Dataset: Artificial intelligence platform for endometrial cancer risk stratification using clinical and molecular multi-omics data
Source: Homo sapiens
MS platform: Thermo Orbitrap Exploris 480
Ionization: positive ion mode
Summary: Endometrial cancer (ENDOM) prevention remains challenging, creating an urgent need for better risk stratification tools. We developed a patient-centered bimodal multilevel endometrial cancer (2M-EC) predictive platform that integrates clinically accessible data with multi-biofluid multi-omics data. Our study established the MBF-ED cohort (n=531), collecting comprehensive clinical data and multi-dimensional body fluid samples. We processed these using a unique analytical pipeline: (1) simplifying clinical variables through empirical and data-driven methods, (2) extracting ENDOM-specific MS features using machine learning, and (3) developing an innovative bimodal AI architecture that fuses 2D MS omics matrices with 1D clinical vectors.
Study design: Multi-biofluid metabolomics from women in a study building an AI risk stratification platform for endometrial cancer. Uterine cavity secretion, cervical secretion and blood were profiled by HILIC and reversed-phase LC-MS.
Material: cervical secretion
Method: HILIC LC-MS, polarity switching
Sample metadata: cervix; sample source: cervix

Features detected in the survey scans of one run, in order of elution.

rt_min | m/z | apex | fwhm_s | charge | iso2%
0.57 | 217.195 | 1.8e6 | 5 | - | -
0.57 | 334.310 | 1.4e6 | 5 | - | -
0.58 | 524.452 | 3.1e6 | 3 | - | -
0.58 | 193.122 | 2.9e6 | 7 | - | -
0.58 | 253.215 | 2.9e6 | 4 | - | -
0.58 | 241.195 | 2.9e6 | 9 | - | -
0.58 | 195.123 | 2.4e6 | 5 | - | -
0.58 | 191.143 | 2.3e6 | 9 | - | -
0.58 | 223.169 | 1.9e6 | 4 | - | -
0.58 | 167.107 | 1.7e6 | 9 | - | -
0.58 | 357.311 | 1.7e6 | 8 | - | -
0.58 | 219.174 | 1.5e6 | 8 | - | -
0.58 | 195.174 | 1.4e6 | 7 | - | -
0.58 | 221.227 | 1.3e6 | 4 | - | -
0.59 | 165.127 | 3.4e6 | 11 | - | -
0.59 | 226.217 | 3.0e6 | 8 | - | -
0.59 | 137.132 | 2.7e6 | 5 | - | -
0.59 | 592.492 | 2.7e6 | 5 | - | -
0.59 | 487.359 | 2.7e6 | 3 | - | -
0.59 | 165.164 | 2.5e6 | 5 | - | -
0.59 | 332.220 | 2.4e6 | 4 | - | -
0.59 | 297.243 | 2.3e6 | 6 | - | -
0.59 | 590.477 | 2.2e6 | 5 | - | -
0.59 | 219.211 | 2.2e6 | 6 | - | -
0.59 | 179.179 | 1.9e6 | 4 | - | -
0.60 | 184.170 | 3.5e6 | 6 | - | -
0.60 | 609.520 | 3.4e6 | 4 | - | -
0.60 | 196.170 | 3.2e6 | 7 | - | -
0.60 | 451.361 | 3.2e6 | 3 | - | -
0.60 | 568.478 | 3.0e6 | 3 | - | -
0.60 | 163.112 | 2.9e6 | 13 | - | -
0.60 | 210.185 | 2.8e6 | 7 | - | -
0.60 | 563.377 | 2.7e6 | 3 | - | -
0.60 | 591.509 | 2.6e6 | 5 | - | -
0.60 | 224.201 | 2.5e6 | 5 | - | -
0.60 | 429.191 | 2.3e6 | 7 | - | -
0.60 | 83.086 | 2.0e6 | 7 | - | -
0.60 | 292.263 | 1.3e6 | 5 | - | -
0.60 | 308.258 | 1.2e6 | 9 | - | -
0.60 | 238.217 | 1.2e6 | 4 | - | -
0.61 | 186.149 | 3.3e6 | 7 | - | -
0.61 | 193.159 | 3.2e6 | 9 | - | -
0.61 | 168.138 | 3.1e6 | 6 | - | -
0.61 | 574.483 | 3.0e6 | 7 | - | -
0.61 | 212.165 | 2.9e6 | 5 | - | -
0.61 | 195.138 | 2.4e6 | 9 | - | -
0.61 | 214.180 | 2.0e6 | 3 | - | -
0.61 | 350.305 | 1.7e6 | 5 | - | -
0.61 | 233.190 | 1.3e6 | 7 | - | -
0.62 | 385.273 | 3.5e6 | 6 | 1 | -
0.62 | 153.091 | 3.2e6 | 7 | - | -
0.62 | 412.327 | 3.2e6 | 3 | - | -
0.62 | 442.337 | 3.1e6 | 3 | - | -
0.62 | 621.482 | 3.0e6 | 5 | 1 | -
0.62 | 359.327 | 3.0e6 | 7 | - | -
0.62 | 202.144 | 2.7e6 | 6 | - | -
0.62 | 384.295 | 2.7e6 | 3 | - | -
0.62 | 593.524 | 2.1e6 | 5 | - | -
0.62 | 647.498 | 2.1e6 | 3 | - | -
0.62 | 185.117 | 1.8e6 | 3 | - | -
0.62 | 350.209 | 1.7e6 | 7 | - | -
0.62 | 265.217 | 1.5e6 | 8 | - | -
0.62 | 440.374 | 1.4e6 | 3 | - | -
0.62 | 465.404 | 1.0e6 | 3 | - | -
0.63 | 124.112 | 3.5e6 | 5 | - | -
0.63 | 273.168 | 3.4e6 | 2 | - | -
0.63 | 371.227 | 3.3e6 | 3 | - | -
0.63 | 612.503 | 2.7e6 | 3 | - | -
0.63 | 152.107 | 2.6e6 | 4 | - | -
0.63 | 331.209 | 2.6e6 | 5 | - | -
0.63 | 416.352 | 2.0e6 | 13 | - | -
0.63 | 645.483 | 1.3e6 | 3 | - | -
0.64 | 277.227 | 3.3e6 | 4 | - | -
0.64 | 309.253 | 3.3e6 | 5 | - | -
0.64 | 226.144 | 3.3e6 | 4 | - | -
0.64 | 470.367 | 3.2e6 | 5 | - | -
0.64 | 475.351 | 3.1e6 | 4 | - | -
0.64 | 441.368 | 2.8e6 | 3 | - | -
0.64 | 139.075 | 2.5e6 | 7 | - | -
0.64 | 639.493 | 2.5e6 | 8 | - | -
0.64 | 363.289 | 2.0e6 | 5 | - | -
0.64 | 369.275 | 1.5e6 | 9 | - | -
0.64 | 420.366 | 1.1e6 | 3 | - | -
0.65 | 128.107 | 3.6e6 | 5 | - | -
0.65 | 409.342 | 3.3e6 | 4 | - | -
0.65 | 355.259 | 2.8e6 | 4 | - | -
0.65 | 586.495 | 2.7e6 | 4 | - | -
0.65 | 251.201 | 2.6e6 | 8 | - | -
0.65 | 635.414 | 2.5e6 | 3 | - | -
0.65 | 463.389 | 2.2e6 | 7 | - | -
0.65 | 202.086 | 2.2e6 | 3 | - | -
0.65 | 269.129 | 1.7e6 | 3 | - | -
0.65 | 174.112 | 1.7e6 | 3 | - | -
0.65 | 423.358 | 1.4e6 | 5 | - | -
0.65 | 289.180 | 1.3e6 | 7 | - | -
0.67 | 295.075 | 3.0e6 | 3 | - | -
0.67 | 274.217 | 2.9e6 | 11 | - | -
0.67 | 289.228 | 2.6e6 | 4 | - | -
0.67 | 455.384 | 2.5e6 | 5 | - | -
0.67 | 414.336 | 1.8e6 | 5 | - | -
0.67 | 335.269 | 1.6e6 | 9 | - | -
0.67 | 603.472 | 1.6e6 | 10 | - | -
0.67 | 598.457 | 1.4e6 | 5 | - | -
0.68 | 476.264 | 3.4e6 | 3 | - | -
0.68 | 247.206 | 3.1e6 | 9 | - | -
0.68 | 589.493 | 2.6e6 | 9 | - | -
0.68 | 503.345 | 2.6e6 | 5 | - | -
0.68 | 418.331 | 2.5e6 | 3 | - | -
0.68 | 469.162 | 2.2e6 | 3 | - | -
0.68 | 137.071 | 2.1e6 | 5 | - | -
0.68 | 514.395 | 2.0e6 | 3 | - | -
0.68 | 461.373 | 2.0e6 | 5 | - | -
0.68 | 453.188 | 1.9e6 | 3 | - | -
0.68 | 373.306 | 1.9e6 | 4 | - | -
0.68 | 281.196 | 1.6e6 | 4 | - | -
0.68 | 606.491 | 1.6e6 | 5 | - | -
0.68 | 477.368 | 1.4e6 | 7 | - | -
0.68 | 182.118 | 1.2e6 | 5 | - | -
0.68 | 194.154 | 1.1e6 | 9 | - | -
0.69 | 467.348 | 3.4e6 | 4 | - | -
0.69 | 464.385 | 2.5e6 | 4 | - | -
0.69 | 511.411 | 2.4e6 | 3 | - | -
0.69 | 324.217 | 2.4e6 | 9 | - | -
0.69 | 366.204 | 2.3e6 | 6 | - | -
0.69 | 249.197 | 2.0e6 | 3 | - | -
0.69 | 96.089 | 8.2e5 | 4 | - | -
0.70 | 730.567 | 3.4e6 | 3 | - | -
0.70 | 429.191 | 3.0e6 | 3 | - | -
0.70 | 158.118 | 3.0e6 | 5 | - | -
0.70 | 481.399 | 2.7e6 | 3 | - | -
0.70 | 182.154 | 2.6e6 | 10 | - | -
0.70 | 519.377 | 2.4e6 | 3 | - | -
0.70 | 361.273 | 1.9e6 | 7 | - | -
0.70 | 619.467 | 1.7e6 | 9 | 1 | -
0.70 | 141.091 | 1.2e6 | 5 | - | -
0.70 | 196.133 | 1.2e6 | 3 | - | -
0.70 | 523.374 | 1.1e6 | 4 | - | -
0.71 | 507.378 | 3.3e6 | 4 | - | -
0.71 | 587.477 | 2.8e6 | 10 | - | -
0.71 | 311.269 | 2.7e6 | 5 | - | -
0.71 | 325.222 | 2.5e6 | 4 | - | -
0.71 | 573.498 | 1.8e6 | 13 | - | -
0.71 | 655.489 | 1.3e6 | 5 | - | -
0.71 | 640.498 | 1.3e6 | 7 | - | -
0.71 | 288.254 | 1.2e6 | 3 | - | -
0.71 | 592.492 | 1.2e6 | 3 | - | -
0.72 | 334.259 | 2.1e6 | 5 | - | -
0.72 | 521.334 | 2.0e6 | 6 | - | -
0.72 | 637.477 | 1.9e6 | 10 | - | -
0.72 | 491.384 | 1.6e6 | 3 | - | -
0.72 | 210.149 | 1.2e6 | 7 | - | -
0.73 | 122.071 | 2.4e6 | 4 | - | -
0.73 | 493.363 | 2.1e6 | 3 | - | -
0.73 | 375.322 | 1.3e6 | 3 | - | -
0.74 | 805.605 | 3.0e6 | 3 | - | -
0.74 | 451.353 | 2.7e6 | 4 | - | -
0.74 | 343.260 | 2.1e6 | 5 | - | -
0.74 | 491.346 | 1.9e6 | 5 | - | -
0.74 | 525.390 | 1.9e6 | 5 | - | -
0.74 | 353.280 | 1.4e6 | 4 | - | -
0.75 | 200.128 | 3.5e6 | 4 | - | -
0.75 | 497.396 | 3.5e6 | 2 | - | -
0.75 | 273.185 | 3.5e6 | 8 | - | -
0.75 | 478.364 | 3.0e6 | 5 | - | -
0.75 | 636.493 | 2.8e6 | 2 | - | -
0.75 | 532.371 | 2.6e6 | 3 | - | -
0.75 | 634.479 | 2.6e6 | 2 | - | -
0.75 | 461.337 | 2.4e6 | 7 | - | -
0.75 | 433.342 | 2.4e6 | 5 | - | -
0.75 | 479.348 | 2.3e6 | 7 | - | -
0.75 | 445.342 | 2.3e6 | 6 | - | -
0.75 | 321.217 | 2.2e6 | 3 | - | -
0.75 | 602.489 | 2.0e6 | 4 | - | -
0.75 | 421.342 | 1.8e6 | 5 | - | -
0.75 | 652.489 | 1.8e6 | 5 | - | -
0.75 | 366.225 | 1.7e6 | 3 | - | -
0.76 | 494.360 | 1.8e6 | 3 | - | -
0.78 | 694.458 | 3.5e6 | 2 | - | -
0.78 | 421.272 | 3.4e6 | 2 | - | -
0.78 | 712.508 | 2.4e6 | 3 | - | -
0.78 | 368.241 | 1.4e6 | 7 | - | -
0.79 | 201.160 | 3.5e6 | 5 | - | -
0.79 | 169.134 | 3.4e6 | 11 | - | -
0.79 | 856.583 | 3.1e6 | 5 | - | -
0.79 | 745.554 | 2.5e6 | 2 | - | -
0.79 | 714.473 | 1.0e6 | 3 | - | -
0.80 | 651.534 | 2.1e6 | 3 | - | -
0.80 | 532.352 | 2.1e6 | 2 | - | -
0.80 | 710.157 | 2.0e6 | 2 | - | -
0.81 | 739.174 | 1.3e6 | 2 | - | -
0.81 | 576.377 | 1.2e6 | 3 | - | -
0.81 | 318.240 | 1.1e6 | 7 | - | -
0.81 | 672.423 | 7.0e5 | 3 | - | -
0.82 | 336.251 | 1.2e6 | 6 | - | -
0.82 | 598.390 | 1.0e6 | 6 | - | -
0.82 | 168.102 | 4.1e5 | 9 | - | -
0.82 | 353.249 | 3.6e5 | 12 | - | -
0.83 | 458.472 | 3.1e6 | 5 | 1 | -
0.83 | 143.081 | 2.5e6 | 12 | - | -
0.83 | 415.211 | 1.4e6 | 9 | 1 | -
0.83 | 320.256 | 8.5e5 | 7 | - | -
0.83 | 448.412 | 4.4e5 | 4 | - | -
0.83 | 350.230 | 3.6e5 | 10 | - | -
0.84 | 245.227 | 5.7e5 | 9 | - | -
0.84 | 398.241 | 5.5e5 | 7 | - | -
0.84 | 460.269 | 5.0e5 | 7 | - | -
0.84 | 113.046 | 5.0e5 | 13 | - | -
0.84 | 193.122 | 4.4e5 | 9 | - | -
0.84 | 72.044 | 3.9e5 | 12 | - | -
0.84 | 136.940 | 3.3e5 | 8 | - | -
0.85 | 233.079 | 1.4e6 | 13 | - | -
0.85 | 414.215 | 8.5e5 | 4 | - | -
0.85 | 265.132 | 8.0e5 | 10 | - | -
0.85 | 598.892 | 6.2e5 | 8 | - | -
0.85 | 354.261 | 5.5e5 | 8 | - | -
0.85 | 199.144 | 3.6e5 | 7 | - | -
0.85 | 385.451 | 3.5e5 | 5 | - | -
0.85 | 450.377 | 3.4e5 | 9 | - | -
0.85 | 386.275 | 2.6e5 | 6 | - | -
0.86 | 261.131 | 3.4e6 | 17 | 1 | -
0.86 | 711.505 | 2.2e6 | 5 | 2 | -
0.86 | 158.081 | 9.4e5 | 9 | - | -
0.86 | 332.280 | 6.6e5 | 9 | - | -
0.86 | 370.270 | 5.2e5 | 4 | - | -
0.86 | 242.284 | 5.0e5 | 3 | - | -
0.86 | 228.173 | 4.1e5 | 11 | - | -
0.86 | 412.281 | 4.0e5 | 5 | - | -
0.86 | 430.301 | 2.9e5 | 5 | - | -
0.87 | 749.038 | 6.5e5 | 5 | - | -
0.87 | 243.211 | 5.5e5 | 11 | - | -
0.87 | 757.999 | 4.3e5 | 4 | - | -
0.87 | 107.070 | 3.2e5 | 10 | - | -
0.87 | 494.359 | 2.9e5 | 5 | - | -
0.89 | 244.264 | 8.5e5 | 4 | - | -
0.89 | 288.254 | 7.1e5 | 17 | - | -
0.89 | 137.071 | 6.6e5 | 11 | - | -
0.89 | 192.123 | 4.8e5 | 6 | - | -
0.89 | 311.232 | 3.9e5 | 9 | - | -
0.89 | 311.269 | 3.5e5 | 9 | - | -
0.90 | 108.056 | 3.5e6 | 11 | 1 | -
0.90 | 133.086 | 2.6e6 | 13 | - | -
0.90 | 177.112 | 1.3e6 | 17 | - | -
0.90 | 340.259 | 7.9e5 | 9 | - | -
0.90 | 175.087 | 5.3e5 | 10 | - | -
0.90 | 112.051 | 4.2e5 | 12 | - | -
0.90 | 97.065 | 3.3e5 | 9 | - | -
0.90 | 135.117 | 3.2e5 | 9 | - | -
0.90 | 265.253 | 2.9e5 | 6 | - | -
0.90 | 297.217 | 2.9e5 | 7 | - | -
0.90 | 281.248 | 2.3e5 | 4 | - | -
0.91 | 173.078 | 3.0e6 | 11 | - | -
0.91 | 733.518 | 2.5e6 | 5 | 2 | -
0.91 | 151.096 | 2.4e6 | 11 | - | -
0.91 | 490.459 | 2.0e6 | 5 | 1 | -
0.91 | 208.170 | 1.7e6 | 9 | - | -
0.91 | 277.105 | 1.6e6 | 10 | 1 | -
0.91 | 605.550 | 6.3e5 | 10 | - | -
0.91 | 245.734 | 5.9e5 | 6 | - | -
0.91 | 602.522 | 4.9e5 | 5 | - | -
0.91 | 93.070 | 4.9e5 | 11 | - | -
0.91 | 521.356 | 4.9e5 | 10 | - | -
0.91 | 326.232 | 4.7e5 | 12 | - | -
0.91 | 527.404 | 4.3e5 | 8 | - | -
0.91 | 256.176 | 4.2e5 | 11 | - | -
0.91 | 321.217 | 4.0e5 | 9 | - | -
0.91 | 176.092 | 3.5e5 | 5 | - | -
0.91 | 326.342 | 3.0e5 | 4 | - | -
0.91 | 474.327 | 3.0e5 | 7 | - | -
0.91 | 780.512 | 2.7e5 | 3 | - | -
0.91 | 304.285 | 2.6e5 | 3 | - | -
0.92 | 468.367 | 1.5e6 | 5 | 1 | -
0.92 | 284.207 | 1.2e6 | 11 | - | -
0.92 | 577.518 | 1.1e6 | 4 | 1 | -
0.92 | 519.042 | 7.5e5 | 4 | 3 | -
0.92 | 604.538 | 5.9e5 | 5 | - | -
0.92 | 130.086 | 4.3e5 | 11 | - | -
0.92 | 576.506 | 3.7e5 | 3 | - | -
0.92 | 202.107 | 3.5e5 | 10 | - | -
0.92 | 508.360 | 3.5e5 | 4 | - | -
0.92 | 88.076 | 3.4e5 | 4 | - | -
0.92 | 210.149 | 3.4e5 | 10 | - | -
0.92 | 335.200 | 3.1e5 | 3 | - | -
0.92 | 122.071 | 2.7e5 | 7 | - | -
0.93 | 358.277 | 1.7e6 | 5 | 1 | -
0.93 | 214.253 | 7.4e5 | 8 | - | -
0.93 | 210.185 | 4.8e5 | 4 | - | -
0.93 | 422.285 | 4.5e5 | 3 | - | -
0.93 | 483.398 | 4.4e5 | 8 | - | -
0.93 | 167.107 | 2.5e5 | 5 | - | -
0.94 | 330.246 | 1.4e6 | 5 | 1 | -
0.94 | 258.279 | 7.4e5 | 3 | - | -
0.94 | 549.416 | 6.8e5 | 6 | 2 | -
0.94 | 125.071 | 6.3e5 | 14 | - | -
0.94 | 357.356 | 4.1e5 | 7 | - | -
0.94 | 186.132 | 4.0e5 | 7 | - | -
0.94 | 347.262 | 3.9e5 | 7 | - | -
0.94 | 158.060 | 3.3e5 | 9 | - | -
0.94 | 511.374 | 3.0e5 | 5 | - | -
0.95 | 755.531 | 2.0e6 | 4 | 2 | -
0.95 | 571.429 | 1.1e6 | 5 | 2 | -
0.95 | 358.368 | 7.4e5 | 7 | - | -
0.95 | 366.225 | 6.5e5 | 15 | - | -
0.95 | 557.414 | 5.6e5 | 5 | 2 | -
0.95 | 331.092 | 5.3e5 | 5 | - | -
0.95 | 1019.778 | 4.4e5 | 4 | 1 | -
0.95 | 535.400 | 4.1e5 | 7 | - | -
0.95 | 1043.778 | 3.5e5 | 5 | - | -
0.95 | 154.086 | 2.6e5 | 7 | - | -
0.96 | 275.049 | 2.3e6 | 4 | - | -
0.96 | 305.157 | 2.2e6 | 9 | 1 | -
0.96 | 300.202 | 2.1e6 | 20 | 1 | -
0.96 | 593.442 | 1.7e6 | 5 | 2 | -
0.96 | 533.718 | 1.7e6 | 5 | 3 | -
0.96 | 316.230 | 1.6e6 | 5 | - | -
0.96 | 396.420 | 1.6e6 | 9 | 1 | -
0.96 | 126.091 | 1.1e6 | 15 | - | -
0.96 | 245.059 | 1.1e6 | 8 | - | -
0.96 | 328.233 | 8.5e5 | 11 | - | -
0.96 | 606.405 | 6.3e5 | 7 | - | -
0.96 | 528.042 | 5.5e5 | 3 | - | -
0.96 | 1045.791 | 4.6e5 | 3 | - | -
0.96 | 374.363 | 4.1e5 | 7 | - | -
0.96 | 309.226 | 4.1e5 | 6 | - | -
0.96 | 398.265 | 4.0e5 | 8 | - | -
0.96 | 509.699 | 3.7e5 | 3 | - | -
0.96 | 139.112 | 3.4e5 | 6 | - | -
0.96 | 177.127 | 3.2e5 | 11 | - | -
0.96 | 149.132 | 3.0e5 | 10 | - | -
0.97 | 185.129 | 3.5e6 | 19 | - | -
0.97 | 316.321 | 3.2e6 | 8 | 1 | -
0.97 | 218.212 | 2.1e6 | 3 | - | -
0.97 | 201.160 | 1.8e6 | 7 | - | -
0.97 | 321.131 | 1.1e6 | 13 | - | -
0.97 | 579.426 | 9.2e5 | 5 | - | -
0.97 | 370.257 | 7.4e5 | 9 | - | -
0.97 | 210.168 | 5.7e5 | 9 | - | -
0.97 | 388.394 | 5.3e5 | 5 | - | -
0.97 | 125.107 | 4.8e5 | 9 | - | -
0.97 | 368.220 | 4.8e5 | 11 | - | -
0.97 | 155.107 | 4.4e5 | 11 | - | -
0.97 | 348.264 | 4.2e5 | 3 | - | -
0.97 | 217.155 | 3.2e5 | 3 | - | -
0.99 | 615.455 | 3.0e6 | 5 | 2 | -
0.99 | 480.380 | 1.6e6 | 7 | - | -
0.99 | 601.439 | 1.1e6 | 7 | 2 | -
0.99 | 432.297 | 5.3e5 | 7 | - | -
0.99 | 97.076 | 4.0e5 | 9 | - | -
1.00 | 637.467 | 3.4e6 | 5 | 2 | -
1.00 | 347.087 | 2.0e6 | 7 | - | -
1.00 | 777.543 | 1.8e6 | 5 | 2 | -
1.00 | 498.390 | 1.1e6 | 7 | - | -
1.00 | 346.332 | 9.7e5 | 5 | - | -
1.00 | 524.374 | 8.8e5 | 3 | 3 | -
1.00 | 520.373 | 8.3e5 | 3 | - | -
1.00 | 372.260 | 7.6e5 | 7 | - | -
1.00 | 454.352 | 7.4e5 | 3 | - | -
1.00 | 620.403 | 7.0e5 | 12 | 2 | -
1.00 | 207.110 | 4.7e5 | 8 | - | -
1.00 | 577.482 | 3.0e5 | 5 | - | -
1.00 | 369.243 | 2.8e5 | 5 | - | -
1.01 | 548.393 | 2.9e6 | 4 | 3 | -
1.01 | 659.482 | 2.8e6 | 9 | - | -
1.01 | 429.314 | 2.0e6 | 10 | - | -
1.01 | 398.436 | 1.4e6 | 6 | - | -
1.01 | 360.362 | 5.6e5 | 5 | - | -
1.01 | 268.300 | 5.1e5 | 9 | - | -
1.01 | 387.304 | 4.7e5 | 3 | - | -
1.02 | 318.300 | 3.5e6 | 8 | - | -
1.02 | 300.290 | 1.4e6 | 3 | - | -
1.02 | 365.157 | 1.1e6 | 8 | - | -
1.02 | 623.954 | 1.1e6 | 4 | - | -
1.02 | 247.094 | 8.0e5 | 15 | - | -
1.02 | 146.060 | 6.8e5 | 5 | - | -
1.03 | 344.228 | 3.5e6 | 24 | - | -
1.03 | 799.557 | 1.2e6 | 7 | 2 | -
1.03 | 112.896 | 1.0e6 | 8 | - | -
1.03 | 272.295 | 8.4e5 | 5 | - | -
1.03 | 409.183 | 7.6e5 | 5 | - | -
1.04 | 318.315 | 1.8e6 | 7 | - | -
1.04 | 645.967 | 1.2e6 | 5 | - | -
1.04 | 682.497 | 1.1e6 | 9 | - | -
1.04 | 218.092 | 6.5e5 | 5 | - | -
1.05 | 659.983 | 2.4e6 | 6 | 2 | -
1.05 | 563.403 | 1.5e6 | 8 | - | -
1.05 | 349.183 | 1.3e6 | 8 | - | -
1.05 | 649.418 | 9.8e5 | 10 | - | -
1.05 | 539.049 | 7.6e5 | 5 | 3 | -
1.06 | 835.588 | 1.5e6 | 7 | 2 | -
1.06 | 209.126 | 1.4e6 | 12 | - | -
1.06 | 122.081 | 8.3e5 | 11 | - | -
1.07 | 305.322 | 2.2e6 | 6 | - | -
1.07 | 466.311 | 1.7e6 | 3 | - | -
1.07 | 134.097 | 1.5e6 | 5 | - | -
1.07 | 667.478 | 1.2e6 | 13 | - | -
1.07 | 134.094 | 1.1e6 | 7 | - | -
1.07 | 645.464 | 1.1e6 | 11 | - | -
1.07 | 76.074 | 9.9e5 | 6 | - | -
1.08 | 76.076 | 2.2e6 | 5 | - | -
1.08 | 302.284 | 1.5e6 | 7 | - | -
1.08 | 304.022 | 8.5e5 | 4 | - | -
